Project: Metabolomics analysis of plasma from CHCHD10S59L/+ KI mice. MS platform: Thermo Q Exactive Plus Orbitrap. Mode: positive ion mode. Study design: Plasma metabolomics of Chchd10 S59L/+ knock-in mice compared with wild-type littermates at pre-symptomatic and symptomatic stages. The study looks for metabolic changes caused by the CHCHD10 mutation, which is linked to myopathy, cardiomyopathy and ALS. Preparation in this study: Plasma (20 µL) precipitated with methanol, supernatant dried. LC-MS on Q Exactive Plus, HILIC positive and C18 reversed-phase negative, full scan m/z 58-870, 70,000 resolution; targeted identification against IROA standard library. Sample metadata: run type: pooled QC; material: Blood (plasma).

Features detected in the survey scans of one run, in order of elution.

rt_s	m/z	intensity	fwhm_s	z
67	740.550	1.5e6	3	-
67	737.595	1.5e6	4	-
67	312.226	1.3e6	4	-
67	695.562	8.0e5	3	-
67	806.653	5.7e5	5	1
67	820.632	5.5e5	4	1
67	782.653	4.7e5	3	-
67	634.543	4.4e5	3	-
67	610.542	4.2e5	3	-
67	779.602	4.1e5	4	-
67	740.612	4.0e5	3	-
67	279.196	1.6e6	4	1
67	687.574	8.5e5	4	1
67	259.243	6.5e5	5	-
67	397.348	4.9e5	5	-
67	601.521	4.7e5	5	1
67	269.212	4.6e5	4	-
67	589.484	4.0e5	4	-
67	712.593	1.3e6	4	-
67	219.175	1.2e6	7	-
67	375.218	8.5e5	6	-
67	319.285	8.4e5	5	-
67	666.533	8.1e5	4	1
67	722.610	8.0e5	4	1
67	577.521	7.5e5	4	-
67	636.558	6.1e5	3	1
67	229.196	5.8e5	5	-
67	794.617	5.7e5	4	-
67	217.196	5.6e5	5	-
67	685.558	5.6e5	4	1
67	760.589	5.3e5	3	-
67	681.486	5.0e5	3	-
67	205.196	4.7e5	5	-
67	734.574	4.4e5	2	-
68	768.580	3.0e6	5	1
68	677.553	2.5e6	4	1
68	315.196	2.3e6	6	-
68	719.564	2.3e6	4	1
68	738.605	2.2e6	3	1
68	621.312	2.0e6	3	1
68	632.397	1.6e6	3	1
68	714.606	1.5e6	3	1
68	638.339	1.1e6	4	1
68	784.575	1.0e6	3	1
68	261.186	9.7e5	4	-
68	717.548	8.8e5	4	1
68	257.227	8.3e5	5	-
68	701.553	8.3e5	4	1
68	703.568	8.0e5	4	1
68	536.167	7.6e5	3	-
68	680.571	7.2e5	4	1
68	605.479	6.6e5	3	1
68	750.568	6.4e5	4	-
68	633.511	6.3e5	3	-
68	607.496	5.7e5	3	-
68	728.585	5.7e5	4	1
68	642.533	5.4e5	3	-
68	297.186	5.3e5	5	-
68	710.575	5.1e5	6	-
68	801.553	5.0e5	3	1
68	337.275	4.9e5	4	-
68	615.501	4.9e5	4	1
68	381.353	4.5e5	4	-
68	702.216	4.5e5	3	3
68	273.258	4.4e5	4	-
68	743.563	4.2e5	3	-
68	764.607	4.2e5	3	-
68	749.536	4.0e5	3	-
68	615.370	2.5e6	3	1
68	349.202	2.3e6	13	1
68	752.585	1.9e6	4	1
68	243.211	1.6e6	5	1
68	347.186	1.3e6	5	-
68	733.543	1.3e6	3	-
68	682.366	1.1e6	3	-
68	648.392	8.4e5	3	1
68	203.180	8.1e5	6	-
68	339.290	7.5e5	5	-
68	628.197	7.5e5	3	1
68	215.180	7.0e5	6	-
68	680.482	6.6e5	3	-
68	735.556	6.3e5	4	-
68	329.176	6.2e5	3	-
68	397.384	6.1e5	4	-
68	631.496	5.6e5	4	1
68	576.468	4.8e5	3	-
68	751.552	4.7e5	3	-
68	537.168	4.6e5	2	-
68	776.235	4.3e5	4	1
68	554.459	4.3e5	3	-
68	610.186	4.1e5	2	-
68	822.647	4.1e5	3	-
68	591.501	4.1e5	2	-
68	762.603	4.0e5	1	-
68	640.518	8.9e5	3	1
68	219.211	6.3e5	6	-
68	766.564	5.8e5	3	1
68	249.149	4.9e5	4	-
68	381.192	4.4e5	4	-
68	724.538	4.1e5	3	-
